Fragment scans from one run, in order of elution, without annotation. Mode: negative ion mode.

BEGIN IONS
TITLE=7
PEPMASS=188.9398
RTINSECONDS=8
126.905 100
188.938 29
END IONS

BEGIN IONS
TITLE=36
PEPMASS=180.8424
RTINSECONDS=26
180.842 100
100.926 24
162.957 23
END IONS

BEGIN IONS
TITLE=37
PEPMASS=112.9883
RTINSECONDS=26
110.977 100
END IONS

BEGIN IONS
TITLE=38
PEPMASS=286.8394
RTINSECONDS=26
140.984 100
156.007 79
126.904 67
127.004 67
242.912 64
144.032 60
145.013 53
END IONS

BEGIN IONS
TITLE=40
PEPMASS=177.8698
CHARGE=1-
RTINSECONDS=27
160.845 100
177.869 32
END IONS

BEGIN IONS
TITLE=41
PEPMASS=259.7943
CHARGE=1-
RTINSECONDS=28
127.004 100
178.920 60
241.001 56
END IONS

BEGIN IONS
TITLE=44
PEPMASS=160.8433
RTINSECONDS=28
160.843 100
117.932 59
END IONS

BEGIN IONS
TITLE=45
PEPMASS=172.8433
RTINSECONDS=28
128.893 100
172.843 35
100.086 14
END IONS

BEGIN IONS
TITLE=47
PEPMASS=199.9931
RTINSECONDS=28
128.893 100
END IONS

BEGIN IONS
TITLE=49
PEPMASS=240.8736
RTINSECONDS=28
126.905 100
143.033 50
181.002 26
END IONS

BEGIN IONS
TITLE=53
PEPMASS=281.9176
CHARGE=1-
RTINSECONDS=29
126.905 100
202.936 88
202.916 63
174.839 57
200.919 46
141.021 21
163.998 20
188.959 20
END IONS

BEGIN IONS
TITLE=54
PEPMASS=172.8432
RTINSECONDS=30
128.894 100
172.843 74
102.101 15
111.009 7
129.054 7
157.935 6
101.094 5
126.898 3
129.071 3
END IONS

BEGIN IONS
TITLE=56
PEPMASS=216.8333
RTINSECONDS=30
172.843 100
174.841 48
170.845 40
126.905 3
END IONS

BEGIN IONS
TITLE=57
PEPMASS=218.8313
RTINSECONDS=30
172.843 100
174.841 61
126.905 7
END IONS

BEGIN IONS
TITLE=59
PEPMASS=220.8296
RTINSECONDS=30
174.841 100
126.905 14
172.843 2
END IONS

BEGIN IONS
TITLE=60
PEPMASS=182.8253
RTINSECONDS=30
182.824 100
112.041 26
END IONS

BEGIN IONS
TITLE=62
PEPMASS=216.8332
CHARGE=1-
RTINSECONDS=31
172.843 100
174.841 7
END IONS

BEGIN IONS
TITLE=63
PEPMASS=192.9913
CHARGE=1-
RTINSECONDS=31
120.912 100
164.995 33
192.992 17
134.984 13
101.024 11
END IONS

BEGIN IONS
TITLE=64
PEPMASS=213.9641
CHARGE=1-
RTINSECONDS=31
170.845 100
134.007 6
END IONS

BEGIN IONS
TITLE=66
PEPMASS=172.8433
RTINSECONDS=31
128.894 100
172.844 72
100.084 7
101.099 6
END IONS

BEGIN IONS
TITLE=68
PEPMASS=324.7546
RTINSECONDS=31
126.905 100
218.834 35
187.999 20
200.078 19
282.843 17
203.022 17
END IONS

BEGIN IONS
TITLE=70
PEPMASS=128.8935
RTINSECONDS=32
126.905 100
END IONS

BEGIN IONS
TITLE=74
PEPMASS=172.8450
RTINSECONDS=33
128.892 100
172.843 67
110.969 30
END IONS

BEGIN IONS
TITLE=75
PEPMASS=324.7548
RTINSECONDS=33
126.905 100
228.830 21
238.942 20
END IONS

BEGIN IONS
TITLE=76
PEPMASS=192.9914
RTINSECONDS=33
192.990 100
120.912 56
120.831 52
END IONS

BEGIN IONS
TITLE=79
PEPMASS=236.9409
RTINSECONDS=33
118.913 100
END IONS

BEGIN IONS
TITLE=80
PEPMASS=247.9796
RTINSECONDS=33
126.905 100
END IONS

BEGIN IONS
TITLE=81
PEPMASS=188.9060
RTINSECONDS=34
126.905 100
END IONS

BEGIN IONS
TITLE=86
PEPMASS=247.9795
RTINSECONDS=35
126.904 100
END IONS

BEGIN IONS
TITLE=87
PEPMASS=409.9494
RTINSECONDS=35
126.905 100
254.819 15
END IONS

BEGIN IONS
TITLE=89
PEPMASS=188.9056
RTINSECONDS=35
126.905 100
END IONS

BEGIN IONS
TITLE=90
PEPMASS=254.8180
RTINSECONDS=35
126.904 100
END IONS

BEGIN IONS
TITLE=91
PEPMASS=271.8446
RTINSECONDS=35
126.905 100
END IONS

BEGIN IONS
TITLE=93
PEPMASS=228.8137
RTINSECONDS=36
126.905 100
END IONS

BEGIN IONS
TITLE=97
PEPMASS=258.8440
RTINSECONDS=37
258.846 100
END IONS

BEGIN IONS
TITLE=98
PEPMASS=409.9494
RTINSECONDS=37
126.905 100
254.819 22
176.900 4
202.937 3
282.904 3
END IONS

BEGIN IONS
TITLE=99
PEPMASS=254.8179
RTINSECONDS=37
126.904 100
END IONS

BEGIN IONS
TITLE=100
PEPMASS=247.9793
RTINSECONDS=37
126.906 100
END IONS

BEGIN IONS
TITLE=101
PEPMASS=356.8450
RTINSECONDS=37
126.905 100
216.915 41
250.756 36
END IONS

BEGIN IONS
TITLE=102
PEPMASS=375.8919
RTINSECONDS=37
126.905 100
END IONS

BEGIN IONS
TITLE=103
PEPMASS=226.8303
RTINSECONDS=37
126.903 100
226.829 68
100.928 39
END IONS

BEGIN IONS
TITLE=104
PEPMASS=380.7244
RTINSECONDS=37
126.905 100
END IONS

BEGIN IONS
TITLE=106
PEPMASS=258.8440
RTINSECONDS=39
151.924 100
END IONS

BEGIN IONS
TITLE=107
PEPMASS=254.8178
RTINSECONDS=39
126.904 100
END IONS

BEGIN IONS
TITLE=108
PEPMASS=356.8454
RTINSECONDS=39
126.906 100
250.755 48
END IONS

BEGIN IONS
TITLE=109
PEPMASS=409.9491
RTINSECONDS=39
126.905 100
254.818 8
END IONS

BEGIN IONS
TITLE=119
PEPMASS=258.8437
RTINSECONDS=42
120.912 100
258.843 77
END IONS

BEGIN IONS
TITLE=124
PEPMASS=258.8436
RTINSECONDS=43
258.845 100
END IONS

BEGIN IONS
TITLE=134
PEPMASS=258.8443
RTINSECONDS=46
258.843 100
114.022 64
END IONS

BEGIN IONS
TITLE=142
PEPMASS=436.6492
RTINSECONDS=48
436.649 100
126.905 90
311.746 80
END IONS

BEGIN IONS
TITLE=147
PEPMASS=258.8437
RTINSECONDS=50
118.913 100
258.844 61
END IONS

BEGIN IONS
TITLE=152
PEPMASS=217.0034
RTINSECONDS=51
174.993 100
END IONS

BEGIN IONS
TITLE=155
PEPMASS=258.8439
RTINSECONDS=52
118.914 100
END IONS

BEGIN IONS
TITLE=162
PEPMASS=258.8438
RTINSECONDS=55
118.913 100
258.844 95
END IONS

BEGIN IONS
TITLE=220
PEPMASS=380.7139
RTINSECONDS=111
126.906 100
380.714 11
174.900 3
END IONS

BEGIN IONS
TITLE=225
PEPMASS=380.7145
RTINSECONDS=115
126.905 100
380.715 15
102.840 4
END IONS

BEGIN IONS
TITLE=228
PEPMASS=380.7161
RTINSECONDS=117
126.905 100
380.711 8
END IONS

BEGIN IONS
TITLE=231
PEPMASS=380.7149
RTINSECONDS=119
126.905 100
380.714 14
298.902 3
END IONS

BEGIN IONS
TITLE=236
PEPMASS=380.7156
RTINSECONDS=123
126.905 100
380.718 14
END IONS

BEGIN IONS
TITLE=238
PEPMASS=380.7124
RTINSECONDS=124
126.905 100
380.714 13
253.809 3
END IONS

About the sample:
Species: Asparagopsis taxiformis
Acquired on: Bruker timsTOF
Material: gametophyte thalli
Time: Summer
Sampling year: 2022
This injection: sample source: sample; chromatography: Reversed phase; Phenomenex Kinetex C18 (50 x 2.1mm,1.7um)
Study: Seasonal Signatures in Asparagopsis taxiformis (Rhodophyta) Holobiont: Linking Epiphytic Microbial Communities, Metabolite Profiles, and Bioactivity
